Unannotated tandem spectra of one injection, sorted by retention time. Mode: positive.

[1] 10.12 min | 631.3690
strong (>30%): 453.2366 468.2453 550.2487 551.1811 552.1948 585.1418 595.2476 612.3017 613.3770 614.2595 615.3715
medium (5-30%): 370.1401 413.1735 491.2244 535.2324 596.3308 612.7757 620.8354

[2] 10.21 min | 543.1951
strong (>30%): 272.0321 525.0651
medium (5-30%): 243.0346 273.0326 285.0441 494.0220 511.0472 524.0909 526.0159 527.0315
weak (<5%): 497.0668 510.0650 512.0125

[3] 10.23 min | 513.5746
strong (>30%): 435.2830 495.2577
medium (5-30%): 311.1805 312.1599 365.2316 417.2651 436.3047 453.2962 454.3479 496.3020
weak (<5%): 293.1628 339.2495 418.1996 437.2960 477.2692

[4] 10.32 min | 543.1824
strong (>30%): 272.0283 525.0594
medium (5-30%): 243.0374 271.0460 273.0076 285.0306 375.2441 393.3084 411.2408 481.3190 493.9837 511.1133 512.0837 524.0634 526.0636 527.2329
weak (<5%): 242.0323 497.0064

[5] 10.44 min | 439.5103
strong (>30%): 420.3445 421.3437 422.2898
medium (5-30%): 226.2209 255.2229 267.2043 268.0611 281.1613 283.1868 296.1423 315.1600 350.2154 384.2895 398.8768 402.2199 403.2557 404.2961 423.1665

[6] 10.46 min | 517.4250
strong (>30%): 419.3181 437.2808 499.2258
medium (5-30%): 267.1599 283.1625 323.2625 365.0596 391.1393 393.1733 401.3390 402.2325 420.2875 421.2723 438.2816 447.1584 461.1803 498.2627 500.2285

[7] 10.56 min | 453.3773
strong (>30%): 417.3003 435.2829 436.2448
medium (5-30%): 223.1402 225.1643 237.1026 239.0947 255.1373 263.1804 291.1832 311.2429 325.2867 333.2512 351.1405 399.2985 418.3202 433.3352 434.2729

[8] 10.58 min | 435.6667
strong (>30%): 417.2594 418.3171
medium (5-30%): 237.1805 255.1477 265.1311 267.1111 275.1127 291.1094 295.1978 311.1509 325.1169 333.2234 347.1763 349.2451 379.2162 399.2705 405.1787 419.2065

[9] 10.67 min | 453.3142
strong (>30%): 373.2070 375.1490 415.3014 433.2548 435.2579
medium (5-30%): 206.9786 281.2113 319.1717 321.2021 355.1964 372.2823 374.2249 389.2981 397.2700 416.3443 417.2818 434.2575 436.2682

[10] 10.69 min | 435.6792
strong (>30%): 355.1814 357.1926 361.1648 417.2644
medium (5-30%): 209.1388 237.1457 249.1292 283.1828 287.1331 291.0490 307.1818 381.3199 389.2039 393.3318 411.8664 412.0883 418.2552 419.3211

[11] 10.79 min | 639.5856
strong (>30%): 513.2184 553.2266 554.2357
medium (5-30%): 199.1093 227.1193 243.0721 257.1528 271.1079 287.1394 347.1513 375.1593 391.1458 419.1971 555.2669 567.3057 599.1370 620.3725 621.3293

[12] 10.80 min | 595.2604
strong (>30%): 469.1628 509.2443
medium (5-30%): 199.0674 243.1149 271.1708 287.1188 331.1589 347.1349 375.1450 381.0775 470.1474 510.2175 517.3392
weak (<5%): 273.1028 315.1504 401.2113 483.1063 523.2822

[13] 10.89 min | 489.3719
strong (>30%): 267.1671 351.0494 365.1267 373.2790 391.2397 409.2632 410.2633 433.1544
medium (5-30%): 311.0482 339.1329 363.0482 377.1082 379.1577 392.1935 405.1467 419.2244 434.1184 447.1814

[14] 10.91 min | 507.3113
strong (>30%): 243.0858 381.1961 421.1533
medium (5-30%): 155.0800 170.9762 199.1207 259.1199 299.1202 301.2235 349.1293 350.1669 351.1406 382.2054 407.0768 409.3551 422.1718 435.2907 489.1750

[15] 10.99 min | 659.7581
strong (>30%): 303.2810 641.3209 642.3283 643.3376
medium (5-30%): 232.1376 283.1331 304.2689 359.2328 360.2293 377.2236 400.2572 410.2765 428.3134 429.3416 451.2831 495.2997 513.3080 624.3315

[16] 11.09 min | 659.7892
strong (>30%): 232.0423 303.2303 401.2864 539.2073 641.3649 642.3456 644.4006
medium (5-30%): 341.2865 359.3262 377.1811 402.2786 428.3479 430.3045 513.2991 521.2604 540.2382 599.2635 643.3024

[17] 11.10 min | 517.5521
strong (>30%): 419.2910 437.3292
medium (5-30%): 249.1706 267.1654 275.1607 281.1813 293.1730 309.2288 339.0647 363.2511 379.1449 391.1385 393.1277 401.2930 433.1277 438.3048 439.2826 461.1713

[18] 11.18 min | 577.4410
strong (>30%): 517.2571 518.2379
medium (5-30%): 419.3050
weak (<5%): 393.1205 401.3122 420.3516 461.2197

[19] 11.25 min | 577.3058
strong (>30%): 517.2385 518.2163
medium (5-30%): 401.2808 419.3212
weak (<5%): 393.1288 420.3187 461.2014

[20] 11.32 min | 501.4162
strong (>30%): 403.3259 404.2971 421.3318 445.2281
medium (5-30%): 225.1758 267.2380 277.1684 307.2643 309.2963 363.1549 375.1176 377.1781 387.2430 391.1054 401.2800 419.3067 422.3854 485.2292

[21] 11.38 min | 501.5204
strong (>30%): 277.1818 403.3162 404.3490 421.3225
medium (5-30%): 267.2432 278.2179 307.2185 309.2449 323.1049 351.1327 363.1332 375.1178 377.1637 417.1830 422.3654 431.2058 445.1982 485.1791

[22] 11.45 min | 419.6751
strong (>30%): 319.2243 363.2527 401.3210
medium (5-30%): 251.1740 267.2270 277.1989 293.1492 295.1663 305.2169 307.2253 321.1874 325.2342 349.1744 375.3156 376.2265 377.2573 402.2695 403.3200

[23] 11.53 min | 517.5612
strong (>30%): 419.2618 437.3105 438.2767
medium (5-30%): 275.1819 281.1810 293.1226 309.2074 321.2184 339.0954 363.2934 367.0457 379.0962 391.0713 393.1678 401.2667 420.3086 447.1884 461.1516

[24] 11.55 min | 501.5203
strong (>30%): 403.3120 421.3172 445.2261
medium (5-30%): 195.0897 225.1423 265.1499 267.1498 277.1689 307.2441 309.2846 323.0939 347.3529 363.1340 375.1194 377.1349 404.3008 422.3079 485.1829

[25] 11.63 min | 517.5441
strong (>30%): 401.3090 419.2667 437.3016 438.3244
medium (5-30%): 275.1550 281.1969 309.2423 321.2275 339.0541 363.2178 379.1377 391.1036 393.1311 402.3391 407.1407 420.2968 447.1227 461.1945

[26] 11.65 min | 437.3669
strong (>30%): 275.1822 311.1689 419.2908 420.3003
medium (5-30%): 249.1400 267.1606 293.1164 307.2194 313.2020 323.2069 333.1631 337.2092 355.2225 361.2126 381.2908 401.2779 403.2052 421.2332

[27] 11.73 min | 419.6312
strong (>30%): 277.1898 319.1822 363.2387 375.2979 401.2952
medium (5-30%): 209.0978 267.1759 293.1972 295.2269 305.2018 307.2189 320.1826 321.2356 331.1868 349.2310 377.2720 402.2465 403.2705

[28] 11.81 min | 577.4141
strong (>30%): 517.2570
medium (5-30%): 401.3062 419.2998 518.2413
weak (<5%): 375.3156 393.1993 420.2884 461.2041

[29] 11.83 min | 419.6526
strong (>30%): 277.1805 319.1937 401.2845
medium (5-30%): 249.0852 267.2125 293.1861 295.1518 305.1667 307.1857 309.1961 320.2510 321.1705 349.2237 363.2314 375.2847 377.2581 402.3015 403.2611

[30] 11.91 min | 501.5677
strong (>30%): 307.2736 375.1073 403.2994 404.2797 421.3420 445.1768
medium (5-30%): 265.1950 267.1664 277.1847 309.2399 323.0715 347.2065 363.1246 377.1526 391.2262 417.1703 422.3096 485.1615

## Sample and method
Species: Fungi
Acquired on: amaZon X
Study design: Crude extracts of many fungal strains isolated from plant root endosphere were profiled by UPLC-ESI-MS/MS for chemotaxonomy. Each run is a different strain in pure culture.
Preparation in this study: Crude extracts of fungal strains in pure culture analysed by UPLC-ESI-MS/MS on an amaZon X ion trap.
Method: UPLC-ESI-MS/MS, amaZon X
Setting: root endosphere isolate
Material: crude extract of pure fungal culture
Data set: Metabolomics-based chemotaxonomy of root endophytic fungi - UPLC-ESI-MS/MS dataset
